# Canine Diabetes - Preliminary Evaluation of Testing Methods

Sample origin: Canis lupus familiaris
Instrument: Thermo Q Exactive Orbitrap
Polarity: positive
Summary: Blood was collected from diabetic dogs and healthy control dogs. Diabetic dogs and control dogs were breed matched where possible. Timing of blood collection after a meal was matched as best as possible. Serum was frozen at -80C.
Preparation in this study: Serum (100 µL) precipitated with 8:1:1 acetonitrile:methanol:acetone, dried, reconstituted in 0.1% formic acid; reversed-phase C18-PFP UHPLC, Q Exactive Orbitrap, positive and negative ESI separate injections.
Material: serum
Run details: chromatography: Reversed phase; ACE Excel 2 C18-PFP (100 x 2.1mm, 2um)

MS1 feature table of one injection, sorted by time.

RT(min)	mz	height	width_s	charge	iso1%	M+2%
16.43	87.092	2.5e5	2	-	-	-
16.43	74.060	3.9e5	9	-	-	-
16.44	81.045	3.3e5	3	-	-	-
16.45	103.086	3.7e5	2	-	-	-
16.45	91.008	2.7e5	1	-	-	-
16.46	89.507	3.9e5	2	-	-	-
16.46	110.990	3.1e5	7	-	-	-
16.47	91.008	3.4e5	2	-	-	-
16.47	89.008	3.0e5	1	-	-	-
16.47	81.520	1.9e5	4	-	-	-
16.49	128.118	2.9e5	4	-	-	-
16.49	126.102	2.5e5	1	-	-	-
16.49	89.507	3.6e5	2	-	-	-
16.50	97.076	3.6e5	3	-	-	-
16.51	113.070	4.0e5	2	-	-	-
16.52	89.008	3.9e5	2	-	-	-
16.53	673.526	2.1e5	11	1	52	-
16.53	89.008	3.4e5	2	-	-	-
16.54	89.507	3.2e5	1	-	-	-
16.54	81.520	1.7e5	5	-	-	-
16.55	110.990	3.0e5	3	-	-	-
16.56	85.076	4.1e5	1	-	-	-
16.56	89.008	3.3e5	1	-	-	-
16.57	70.991	1.7e5	7	-	-	-
16.57	85.076	3.4e5	1	-	-	-
16.57	97.076	3.3e5	3	-	-	-
16.60	84.064	6.2e5	4	-	-	-
16.60	85.076	4.3e5	1	-	-	-
16.61	391.283	1.3e6	6	-	-	-
16.61	89.507	3.6e5	4	-	-	-
16.61	285.645	2.0e5	5	-	-	-
16.62	90.504	4.2e5	141	-	-	-
16.62	91.008	3.0e5	3	-	-	-
16.62	392.286	3.3e5	6	1	18	-
16.62	149.023	1.9e5	6	-	-	-
16.62	70.991	1.7e5	1	-	-	-
16.63	84.064	5.7e5	2	-	-	-
16.63	81.520	1.9e5	1	-	-	-
16.64	89.507	4.4e5	3	-	-	-
16.64	91.008	3.5e5	2	-	-	-
16.66	70.991	1.8e5	4	-	-	-
16.67	91.008	3.1e5	1	-	-	-
16.67	81.520	1.9e5	1	-	-	-
16.69	628.193	5.7e5	3	1	58	43
16.69	91.008	2.9e5	2	-	-	-
16.69	92.503	3.1e5	6	-	-	-
16.69	420.754	2.1e5	38	-	-	-
16.69	110.023	2.0e5	1	-	-	-
16.69	81.520	1.7e5	1	-	-	-
16.70	91.008	3.1e5	1	-	-	-
16.70	89.008	3.5e5	21	-	-	-
16.71	89.507	4.1e5	3	-	-	-
16.72	84.064	7.4e5	5	-	-	-
16.72	91.008	2.8e5	1	-	-	-
16.73	110.023	2.2e5	1	-	-	-
16.73	139.988	7.2e5	141	-	-	-
16.73	772.582	3.7e5	79	-	-	-
16.73	358.367	3.3e5	6	-	-	-
16.74	84.064	7.4e5	2	-	-	-
16.74	796.580	3.5e5	85	-	-	-
16.74	730.536	2.0e5	35	-	-	-
16.75	81.520	2.0e5	4	-	-	-
16.75	111.050	2.8e5	9	-	-	-
16.76	228.195	2.9e5	4	1	15	-
16.77	70.991	1.9e5	4	-	-	-
16.77	89.507	4.0e5	1	-	-	-
16.77	81.045	2.3e5	5	-	-	-
16.78	141.983	2.7e5	141	-	-	-
16.78	407.747	6.3e5	34	-	-	-
16.78	91.008	3.2e5	4	-	-	-
16.78	81.520	2.0e5	1	-	-	-
16.78	134.032	1.8e5	15	-	-	-
16.79	89.507	4.1e5	2	-	-	-
16.79	110.023	2.3e5	4	-	-	-
16.80	838.629	2.0e5	99	-	-	-
16.80	81.045	3.1e5	2	-	-	-
16.81	91.008	3.1e5	3	-	-	-
16.81	103.955	1.9e5	31	-	-	-
16.81	188.978	3.3e5	46	-	-	-
16.82	89.507	4.0e5	2	-	-	-
16.82	140.995	3.0e5	139	-	-	-
16.83	84.064	8.1e5	3	-	-	-
16.83	788.614	9.8e5	138	-	-	-
16.83	761.581	3.9e5	44	-	-	-
16.83	110.989	3.1e5	17	-	-	-
16.83	81.520	1.8e5	3	-	-	-
16.84	92.503	2.9e5	3	-	-	-
16.85	89.507	4.2e5	7	-	-	-
16.85	81.520	1.8e5	1	-	-	-
16.86	789.618	4.7e5	138	1	29	-
16.86	768.591	4.2e5	40	1	52	17
16.86	84.064	8.1e5	2	-	-	-
16.86	797.582	1.9e5	84	-	-	-
16.87	185.989	3.2e5	114	-	-	-
16.87	81.520	2.0e5	1	-	-	-
16.89	84.064	7.9e5	1	-	-	-
16.89	92.503	2.7e5	3	-	-	-
16.89	70.991	1.7e5	5	-	-	-
16.89	408.249	3.4e5	25	-	-	-
16.89	91.008	3.2e5	5	-	-	-
16.89	102.066	1.8e5	19	-	-	-
16.90	786.594	8.9e5	44	-	-	-
16.90	111.051	3.0e5	7	-	-	-
16.90	143.081	2.8e5	125	-	-	-
16.90	181.014	2.5e5	73	-	-	-
16.90	81.520	1.8e5	1	-	-	-
16.90	84.064	9.4e5	1	-	-	-
16.90	165.113	4.3e5	110	-	-	-
16.90	143.958	2.7e5	47	-	-	-
16.91	102.535	1.8e5	9	-	-	-
16.91	215.983	1.7e5	24	-	-	-
16.92	125.082	5.4e5	119	-	-	-
16.92	123.091	3.8e5	38	-	-	-
16.92	81.520	2.0e5	2	-	-	-
16.92	108.081	2.0e5	15	-	-	-
16.92	773.586	1.9e5	56	-	-	-
16.92	134.529	3.7e5	24	-	-	-
16.93	84.064	8.6e5	2	-	-	-
16.93	787.600	3.5e5	41	-	-	-
16.93	152.046	1.7e5	18	-	-	-
16.93	133.033	1.2e6	39	-	-	-
16.93	122.096	2.1e5	25	-	-	-
16.94	94.065	1.7e5	24	-	-	-
16.94	408.746	3.1e5	32	-	-	-
16.95	756.552	9.7e5	20	1	47	-
16.95	91.008	3.7e5	2	-	-	-
16.95	92.503	2.5e5	2	-	-	-
16.96	84.064	8.9e5	1	-	-	-
16.96	110.989	2.9e5	5	-	-	-
16.96	228.195	2.9e5	4	1	16	-
16.97	270.315	2.2e5	5	-	-	-
16.97	81.045	3.4e5	6	-	-	-
16.98	102.074	4.1e5	22	-	-	-
16.98	89.507	3.8e5	3	-	-	-
16.98	89.008	2.6e5	3	-	-	-
16.98	248.170	2.0e5	56	-	-	-
16.99	182.022	2.0e5	23	-	-	-
16.99	228.007	7.6e5	27	-	-	-
16.99	145.985	2.2e5	32	-	-	-
17.00	92.503	2.4e5	2	-	-	-
17.00	111.050	2.2e5	1	-	-	-
17.01	84.064	9.5e5	6	-	-	-
17.01	100.039	1.1e6	2	1	5	-
17.01	74.060	5.9e5	27	-	-	-
17.01	152.082	4.4e5	6	-	-	-
17.01	181.108	2.6e5	4	-	-	-
17.01	139.074	2.3e5	4	-	-	-
17.01	114.068	2.2e5	3	-	-	-
17.01	165.077	2.1e5	5	-	-	-
17.01	169.084	1.9e5	3	-	-	-
17.02	119.081	2.3e5	5	-	-	-
17.02	72.044	5.1e5	5	-	-	-
17.02	154.097	3.5e5	4	-	-	-
17.02	147.066	2.1e5	5	-	-	-
17.02	175.098	2.0e5	2	-	-	-
17.03	136.087	1.1e6	4	1	9	-
17.03	148.087	1.0e6	5	-	-	-
17.03	138.102	4.6e5	4	1	8	-
17.03	162.090	2.8e5	3	-	-	-
17.03	177.077	2.1e5	4	-	-	-
17.03	141.066	1.9e5	4	-	-	-
17.03	135.066	1.7e5	5	-	-	-
17.03	100.063	7.3e5	4	-	-	-
17.03	80.049	1.9e5	6	-	-	-
17.03	123.055	8.8e5	4	-	-	-
17.03	82.048	7.3e5	2	-	-	-
17.03	159.066	2.7e5	6	-	-	-
17.04	150.090	1.7e5	4	-	-	-
17.04	151.074	1.1e6	5	-	-	-
17.04	166.097	1.0e6	6	-	-	-
17.04	110.047	9.2e5	5	-	-	-
17.04	165.089	6.7e5	4	-	-	-
17.04	108.056	6.1e5	5	1	6	-
17.04	194.116	3.8e5	3	1	6	-
17.04	136.050	3.6e5	5	1	11	-
17.04	215.116	3.6e5	5	-	-	-
17.04	200.092	3.5e5	5	-	-	-
17.04	161.094	1.7e5	4	-	-	-
17.04	84.044	3.6e5	6	-	-	-
17.04	191.092	2.8e5	5	-	-	-
17.05	97.076	8.1e5	5	-	-	-
17.05	206.116	7.6e5	5	1	12	-
17.05	109.040	2.4e5	5	-	-	-
17.05	100.052	1.8e5	4	-	-	-
17.06	173.082	1.9e5	6	-	-	-
17.06	137.094	2.1e5	9	-	-	-
17.06	82.042	1.7e5	1	-	-	-
17.07	111.079	1.0e6	7	1	6	-
17.07	110.071	7.4e5	6	-	-	-
17.07	109.063	4.5e5	6	-	-	-
17.07	166.085	2.9e5	5	-	-	-
17.07	229.131	7.1e5	5	-	-	-
17.07	189.113	4.0e5	6	-	-	-
17.07	177.102	2.4e5	7	-	-	-
17.08	153.127	5.9e5	8	-	-	-
17.08	148.074	2.2e5	6	-	-	-
17.08	97.040	2.1e5	10	-	-	-
17.08	82.042	1.8e5	2	-	-	-
17.08	175.086	1.7e5	4	-	-	-
17.09	149.094	1.2e6	8	-	-	-
